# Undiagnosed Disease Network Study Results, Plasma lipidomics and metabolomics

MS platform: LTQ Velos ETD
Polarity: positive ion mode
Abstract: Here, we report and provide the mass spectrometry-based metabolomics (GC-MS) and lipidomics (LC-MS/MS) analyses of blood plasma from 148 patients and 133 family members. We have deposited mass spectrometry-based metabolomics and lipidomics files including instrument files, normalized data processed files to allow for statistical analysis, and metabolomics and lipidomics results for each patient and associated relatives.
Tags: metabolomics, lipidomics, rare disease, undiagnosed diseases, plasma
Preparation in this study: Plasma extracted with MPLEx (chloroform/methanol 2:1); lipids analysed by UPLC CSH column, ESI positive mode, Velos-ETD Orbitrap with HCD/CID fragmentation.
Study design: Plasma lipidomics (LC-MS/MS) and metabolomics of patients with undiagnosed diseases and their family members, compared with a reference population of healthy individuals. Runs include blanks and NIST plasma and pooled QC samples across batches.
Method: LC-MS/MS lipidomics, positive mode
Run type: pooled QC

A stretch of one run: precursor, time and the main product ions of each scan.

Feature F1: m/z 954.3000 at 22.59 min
minor, ≤ 5 %: [238.046]
intermediate, 5–30 %: [904.495,237.000,683.102]
dominant, > 30 %: [905.171]

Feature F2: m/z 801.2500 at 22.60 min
intermediate, 5–30 %: [184.987,782.696,783.679]
dominant, > 30 %: [183.992]

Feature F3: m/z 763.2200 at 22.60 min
dominant, > 30 %: [149.045,184.073,283.048,638.584,343.015,301.059,282.052,284.049,361.026,281.051]

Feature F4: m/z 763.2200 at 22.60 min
dominant, > 30 %: [282.987,506.049,507.046,638.576,508.012,284.006,282.010,505.052,281.002,432.031]

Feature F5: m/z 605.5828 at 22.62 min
minor, ≤ 5 %: [345.304]
intermediate, 5–30 %: [569.713]
dominant, > 30 %: [570.533,588.464,299.231,346.319]

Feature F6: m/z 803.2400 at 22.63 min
intermediate, 5–30 %: [759.469,184.994,760.442,784.698]
dominant, > 30 %: [184.041]

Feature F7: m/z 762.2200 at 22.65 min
dominant, > 30 %: [283.048,149.045,343.015,281.051,417.034,301.059,221.084,361.025,299.061,357.067]

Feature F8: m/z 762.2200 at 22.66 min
dominant, > 30 %: [283.070,507.037,505.049,281.021,431.055,282.079,506.057,433.064,284.130,432.059]

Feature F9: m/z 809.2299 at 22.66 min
intermediate, 5–30 %: [146.981,749.565,198.089,624.569,185.076,604.606]
dominant, > 30 %: [184.073,626.583,625.572,750.575]

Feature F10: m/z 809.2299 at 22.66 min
intermediate, 5–30 %: [790.526,183.984,626.570]
dominant, > 30 %: [750.536,749.550]

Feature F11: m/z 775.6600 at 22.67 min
minor, ≤ 5 %: [651.559]
intermediate, 5–30 %: [185.013,757.641,185.997,756.636]
dominant, > 30 %: [184.017]

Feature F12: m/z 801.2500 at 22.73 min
intermediate, 5–30 %: [782.708,184.992,783.708]
dominant, > 30 %: [184.017]

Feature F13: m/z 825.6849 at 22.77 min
intermediate, 5–30 %: [807.627,765.622]
dominant, > 30 %: [184.032,766.577]

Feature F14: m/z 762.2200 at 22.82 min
intermediate, 5–30 %: [184.073,146.982,149.045]
dominant, > 30 %: [638.584]

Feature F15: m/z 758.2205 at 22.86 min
dominant, > 30 %: [281.051,299.062,341.018,149.045,359.029,415.037,221.084,184.073,355.070,225.043]

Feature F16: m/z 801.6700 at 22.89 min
intermediate, 5–30 %: [184.975,783.596,782.574,186.095]
dominant, > 30 %: [183.974]

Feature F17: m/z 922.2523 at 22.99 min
intermediate, 5–30 %: [355.070,341.018,221.084,359.029,281.051,149.045,429.089,299.062,163.060]
dominant, > 30 %: [237.079]

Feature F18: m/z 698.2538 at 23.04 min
intermediate, 5–30 %: [299.062,207.032,369.122,147.066]
dominant, > 30 %: [221.084,225.043,149.045,281.051,295.103,239.095]

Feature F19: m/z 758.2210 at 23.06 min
dominant, > 30 %: [281.051,299.062,184.073,341.018,149.045,415.037,359.029,221.084,355.070,225.043]

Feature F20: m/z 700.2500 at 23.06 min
intermediate, 5–30 %: [222.085,295.103,299.062,283.048]
dominant, > 30 %: [221.084,149.045,225.043,239.095,223.081,281.051]

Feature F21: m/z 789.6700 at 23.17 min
intermediate, 5–30 %: [770.624,184.996,771.589]
dominant, > 30 %: [183.977]

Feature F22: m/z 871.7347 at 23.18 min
intermediate, 5–30 %: [854.660,689.581,787.469]
dominant, > 30 %: [813.587,812.472,688.630,853.692,811.581,825.619,852.605]

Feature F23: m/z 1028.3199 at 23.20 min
minor, ≤ 5 %: [163.060]
intermediate, 5–30 %: [238.080,239.076,223.064,311.097]
dominant, > 30 %: [237.079]

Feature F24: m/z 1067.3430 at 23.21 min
intermediate, 5–30 %: [955.558]
dominant, > 30 %: [1012.566,956.473,1011.500]

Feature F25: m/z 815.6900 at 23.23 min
intermediate, 5–30 %: [186.105]
dominant, > 30 %: [184.004,797.594,185.013]

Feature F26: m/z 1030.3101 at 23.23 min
minor, ≤ 5 %: [207.069]
intermediate, 5–30 %: [223.062,311.097,240.077]
dominant, > 30 %: [237.079,239.075,238.080]

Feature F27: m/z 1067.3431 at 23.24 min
intermediate, 5–30 %: [955.486,899.485]
dominant, > 30 %: [1011.496]

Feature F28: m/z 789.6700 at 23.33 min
minor, ≤ 5 %: [770.750]
intermediate, 5–30 %: [184.999,771.642,186.003]
dominant, > 30 %: [183.989]

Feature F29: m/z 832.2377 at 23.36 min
intermediate, 5–30 %: [415.037,341.018,285.010,359.028,225.043]
dominant, > 30 %: [355.070,221.084,281.051,299.062,149.045]

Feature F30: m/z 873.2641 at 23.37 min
intermediate, 5–30 %: [856.723,854.753,855.582,835.791,368.208,779.579,630.721,798.811]
dominant, > 30 %: [813.468,814.645]

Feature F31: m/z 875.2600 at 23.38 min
minor, ≤ 5 %: [345.919,377.436,146.983,338.842,548.113,864.581]
intermediate, 5–30 %: [184.072,662.519,652.608]
dominant, > 30 %: [692.540]

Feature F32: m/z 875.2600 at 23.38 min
minor, ≤ 5 %: [836.779,639.383]
intermediate, 5–30 %: [815.660,816.723,835.718,857.709]
dominant, > 30 %: [692.542]

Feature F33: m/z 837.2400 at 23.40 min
minor, ≤ 5 %: [221.084,356.070]
intermediate, 5–30 %: [652.599,146.982,357.067,358.068,654.610]
dominant, > 30 %: [653.603,777.595]

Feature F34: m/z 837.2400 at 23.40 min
intermediate, 5–30 %: [778.585,357.062,358.070,776.768,356.064,359.069,355.052,653.581]
dominant, > 30 %: [777.619]

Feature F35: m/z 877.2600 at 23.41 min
intermediate, 5–30 %: [693.544,185.077]
dominant, > 30 %: [184.073,694.539]

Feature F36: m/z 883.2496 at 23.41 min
dominant, > 30 %: [823.584,864.668,835.586,824.764,865.694,795.783,822.591,850.543,851.681,847.456]

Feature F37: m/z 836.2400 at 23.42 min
intermediate, 5–30 %: [653.605,355.070,221.084,356.070,149.045,281.051,283.048]
dominant, > 30 %: [652.600,357.067,776.592]

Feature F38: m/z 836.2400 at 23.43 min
intermediate, 5–30 %: [357.083,356.084,358.091,355.062,359.133,652.692,283.126,281.110]
dominant, > 30 %: [776.599,777.640]

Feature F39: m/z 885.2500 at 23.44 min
intermediate, 5–30 %: [866.696,824.307,825.738,826.627,839.578,849.643,528.348,464.216]
dominant, > 30 %: [867.653,848.718]

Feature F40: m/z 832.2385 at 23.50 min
intermediate, 5–30 %: [341.017,415.036,285.009,359.028,225.043]
dominant, > 30 %: [355.069,221.084,281.051,299.061,149.045]

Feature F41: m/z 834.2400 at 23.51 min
intermediate, 5–30 %: [285.009,341.017,225.042]
dominant, > 30 %: [355.070,357.067,221.084,149.045,356.070,281.051,299.061]

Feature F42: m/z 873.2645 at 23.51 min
intermediate, 5–30 %: [855.635,712.676,710.593,826.879,835.635]
dominant, > 30 %: [814.671,854.780,813.670,748.694,838.692]

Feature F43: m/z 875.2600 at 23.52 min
intermediate, 5–30 %: [816.621,799.722,856.710,843.873,671.487,587.532,858.758,835.850]
dominant, > 30 %: [692.576,815.819]

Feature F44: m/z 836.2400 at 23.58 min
intermediate, 5–30 %: [777.594,146.982,357.067,355.069,149.045,221.084,281.051]
dominant, > 30 %: [652.600,776.593,653.604]

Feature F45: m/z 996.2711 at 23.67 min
intermediate, 5–30 %: [355.070,281.050,341.017,299.063,149.044,359.029,221.084,415.035,225.043]
dominant, > 30 %: [237.079]

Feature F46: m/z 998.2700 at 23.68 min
intermediate, 5–30 %: [429.004,239.039,505.109,965.032,430.994,355.036,430.059,310.999]
dominant, > 30 %: [236.980,238.076]

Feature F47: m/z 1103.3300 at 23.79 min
minor, ≤ 5 %: [240.076,311.098]
intermediate, 5–30 %: [239.076,223.064]
dominant, > 30 %: [237.079,238.080]

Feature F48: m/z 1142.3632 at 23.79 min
intermediate, 5–30 %: [623.462,604.589,577.483,1038.902,1030.349]
dominant, > 30 %: [823.691,1084.607,1124.722,1082.912,764.547]

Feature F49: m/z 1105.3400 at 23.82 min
minor, ≤ 5 %: [207.068,313.096,225.057]
intermediate, 5–30 %: [240.077,223.064,163.060,224.064]
dominant, > 30 %: [237.079,238.080,239.076]

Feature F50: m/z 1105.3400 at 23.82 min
dominant, > 30 %: [1056.030]

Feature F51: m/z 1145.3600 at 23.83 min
intermediate, 5–30 %: [1085.881,1082.932,1115.005,1086.670]
dominant, > 30 %: [824.810,825.652,810.794,811.959,823.809,449.122]

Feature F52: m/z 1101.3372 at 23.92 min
minor, ≤ 5 %: [311.098]
intermediate, 5–30 %: [238.080,239.076,223.064]
dominant, > 30 %: [237.079]

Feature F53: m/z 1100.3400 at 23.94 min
intermediate, 5–30 %: [1050.500,829.081,236.995]
dominant, > 30 %: [1051.199]

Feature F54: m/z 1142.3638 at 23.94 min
intermediate, 5–30 %: [1125.000,808.617,726.388,1102.934,969.962,1094.888]
dominant, > 30 %: [823.776,1093.948,996.659,825.509]

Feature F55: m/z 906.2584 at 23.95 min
intermediate, 5–30 %: [285.010]
dominant, > 30 %: [355.070,341.018,221.084,359.029,281.051,149.045,225.043,299.062,429.089]

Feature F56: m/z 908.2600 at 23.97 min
dominant, > 30 %: [355.070,221.084,149.045,341.017,359.029,357.068,281.051,225.043,356.070,299.061]

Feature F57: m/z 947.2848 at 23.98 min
intermediate, 5–30 %: [791.715,817.751,910.727,467.412]
dominant, > 30 %: [929.851,928.770,888.452,886.509,911.737,884.672]

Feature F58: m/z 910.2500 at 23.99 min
dominant, > 30 %: [357.067,221.084,149.045,343.015,361.026,355.069,356.070,281.051,225.043,341.017]

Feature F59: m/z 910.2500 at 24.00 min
intermediate, 5–30 %: [343.045,356.046,340.994]
dominant, > 30 %: [431.079,357.054,429.025,430.082,432.079,433.090,355.066]

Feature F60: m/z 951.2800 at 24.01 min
intermediate, 5–30 %: [916.641,865.613,915.552,893.997,779.547,791.780]
dominant, > 30 %: [933.638,891.630,797.978,549.535]

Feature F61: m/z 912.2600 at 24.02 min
dominant, > 30 %: [357.067,223.081,149.045,343.015,221.084,358.068,283.049,359.061,355.070,361.028]

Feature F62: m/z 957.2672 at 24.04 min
intermediate, 5–30 %: [939.784,617.641,265.316,897.770]
dominant, > 30 %: [633.612,615.566,632.598,900.743,940.580,614.506]

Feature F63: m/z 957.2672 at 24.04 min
minor, ≤ 5 %: [614.621]
intermediate, 5–30 %: [252.268,282.280,265.272,632.636,616.635]
dominant, > 30 %: [264.268]

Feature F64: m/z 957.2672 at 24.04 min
intermediate, 5–30 %: [616.669,938.993,265.249,910.846,794.764]
dominant, > 30 %: [614.547,632.579,264.230,633.666,615.597]

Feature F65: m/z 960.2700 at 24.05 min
minor, ≤ 5 %: [901.727]
intermediate, 5–30 %: [941.798,942.857,875.653,874.646]
dominant, > 30 %: [943.785,925.715]

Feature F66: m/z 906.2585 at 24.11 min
intermediate, 5–30 %: [285.010]
dominant, > 30 %: [355.070,341.018,221.084,359.029,281.051,149.045,225.043,299.062,429.088]

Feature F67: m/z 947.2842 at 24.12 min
intermediate, 5–30 %: [929.572,915.780,911.643,771.635,930.516,619.413,852.246,549.456,399.425]
dominant, > 30 %: [928.711]

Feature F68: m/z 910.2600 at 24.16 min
intermediate, 5–30 %: [358.067]
dominant, > 30 %: [431.046,357.113,432.039,430.044,356.030,429.005,355.047,343.108,433.204]

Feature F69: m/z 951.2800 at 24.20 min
intermediate, 5–30 %: [942.279,832.632,905.787,934.802,894.255]
dominant, > 30 %: [933.892,932.799,892.639,891.710,639.413]

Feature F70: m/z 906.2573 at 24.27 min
intermediate, 5–30 %: [281.051,149.045,225.043,299.061,429.088]
dominant, > 30 %: [184.073,355.070,341.017,221.084,359.028]

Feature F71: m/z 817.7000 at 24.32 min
intermediate, 5–30 %: [185.009,799.666,186.012]
dominant, > 30 %: [184.011]

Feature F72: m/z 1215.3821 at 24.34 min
dominant, > 30 %: [1166.934,1197.796,1197.093,1111.778,837.786,779.595,1101.807,879.294,930.592,899.861]

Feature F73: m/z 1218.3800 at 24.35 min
dominant, > 30 %: [1199.981,1048.811,1177.023,1159.111,1172.801,1200.699,1090.223,838.856,1061.825,1053.934]

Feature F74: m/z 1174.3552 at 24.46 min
intermediate, 5–30 %: [903.185]
dominant, > 30 %: [1125.084]

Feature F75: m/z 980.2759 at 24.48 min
dominant, > 30 %: [281.051,341.018,221.084,355.070,299.062,149.045,359.029,225.043,415.037,285.010]

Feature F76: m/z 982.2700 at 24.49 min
dominant, > 30 %: [221.084,281.051,149.045,341.018,355.070,299.061,225.043,359.029,343.016,357.067]

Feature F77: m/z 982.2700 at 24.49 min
dominant, > 30 %: [428.959,280.973,430.987,505.010,502.975,429.987,354.965,340.939,503.993,282.960]

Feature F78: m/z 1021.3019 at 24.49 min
intermediate, 5–30 %: [775.549,852.863]
dominant, > 30 %: [1002.751,1003.802,936.628,961.655,962.756,740.593,371.977,892.803]

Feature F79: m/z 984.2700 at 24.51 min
dominant, > 30 %: [149.045,221.084,281.051,299.061,343.015,357.067,361.026,283.048,225.043,341.017]

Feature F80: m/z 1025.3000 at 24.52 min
dominant, > 30 %: [1006.763,954.208,682.586,1007.662,889.694,994.449,867.696,620.302,966.862,967.852]

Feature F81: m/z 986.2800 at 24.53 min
dominant, > 30 %: [431.041,433.027,432.036,282.975,507.044,506.028,281.993,505.044,356.989,280.988]

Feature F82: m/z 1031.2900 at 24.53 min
dominant, > 30 %: [1012.814,1000.845,839.810,971.846,984.737,807.530,605.336,895.836,835.631,577.907]

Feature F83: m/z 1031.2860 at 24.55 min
intermediate, 5–30 %: [983.784,986.627,542.437,770.941,946.457,699.473,723.438,973.648]
dominant, > 30 %: [999.635,1014.768]

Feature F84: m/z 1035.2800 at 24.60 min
intermediate, 5–30 %: [950.789,1017.052,1004.710,905.628,989.960,690.804]
dominant, > 30 %: [1001.858,1017.813,976.806,839.763]

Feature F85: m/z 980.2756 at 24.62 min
dominant, > 30 %: [281.051,341.017,355.070,299.061,221.084,149.045,225.043,359.028,415.037,285.009]

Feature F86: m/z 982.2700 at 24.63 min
intermediate, 5–30 %: [340.932]
dominant, > 30 %: [429.043,430.999,281.018,355.046,503.076,505.031,430.064,282.982,504.030]

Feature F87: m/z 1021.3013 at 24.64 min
dominant, > 30 %: [1003.797,931.976,878.604,589.490,685.728,930.960,838.520,962.409,678.462,909.976]

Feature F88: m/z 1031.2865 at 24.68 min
dominant, > 30 %: [1013.897,972.624,983.843,1014.829,891.752,999.872,985.787,996.577,947.381,602.577]

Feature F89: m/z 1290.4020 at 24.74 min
dominant, > 30 %: [1245.249,1273.922,1206.150,1228.208,1058.865,851.604,1236.961,1231.812,1272.645,1230.779]

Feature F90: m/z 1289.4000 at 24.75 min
intermediate, 5–30 %: [1203.876]
dominant, > 30 %: [1271.302,1272.061,784.294,879.807,1238.730,773.721,1239.630,1158.834,1205.264]

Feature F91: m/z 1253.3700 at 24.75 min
intermediate, 5–30 %: [238.080,658.910,604.190,379.395,1147.089,212.005,1036.281,332.058]
dominant, > 30 %: [237.079,239.076]

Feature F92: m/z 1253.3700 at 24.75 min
intermediate, 5–30 %: [1203.012,982.300]
dominant, > 30 %: [1204.220]

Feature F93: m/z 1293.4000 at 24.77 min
intermediate, 5–30 %: [1033.978]
dominant, > 30 %: [1256.711,1041.746,1069.966,1274.993,457.305,1149.329,944.616,1208.042,1196.008]

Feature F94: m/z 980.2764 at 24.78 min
dominant, > 30 %: [281.051,221.084,341.017,355.070,149.045,359.028,299.061,225.043,415.036,285.010]

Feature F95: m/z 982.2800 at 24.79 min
dominant, > 30 %: [221.084,149.045,281.052,225.043,359.028,341.018,299.062,355.070,357.068,282.051]

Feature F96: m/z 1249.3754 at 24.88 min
minor, ≤ 5 %: [905.192]
intermediate, 5–30 %: [979.156,977.969,904.562]
dominant, > 30 %: [1201.138,1200.322]

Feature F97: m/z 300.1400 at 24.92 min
intermediate, 5–30 %: [240.123,272.201,181.131,108.129,149.808,99.100,186.204,222.142]
dominant, > 30 %: [282.257,283.168]

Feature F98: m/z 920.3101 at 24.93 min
intermediate, 5–30 %: [295.103,207.032,147.066,355.070]
dominant, > 30 %: [221.084,225.043,149.045,281.051,239.095,299.062]

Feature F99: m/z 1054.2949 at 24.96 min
dominant, > 30 %: [355.070,221.084,149.045,281.051,299.062,225.043,359.028,341.017,356.070,285.009]

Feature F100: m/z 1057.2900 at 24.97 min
dominant, > 30 %: [221.084,149.045,281.051,355.070,299.061,356.070,225.042,341.017,285.010,282.051]
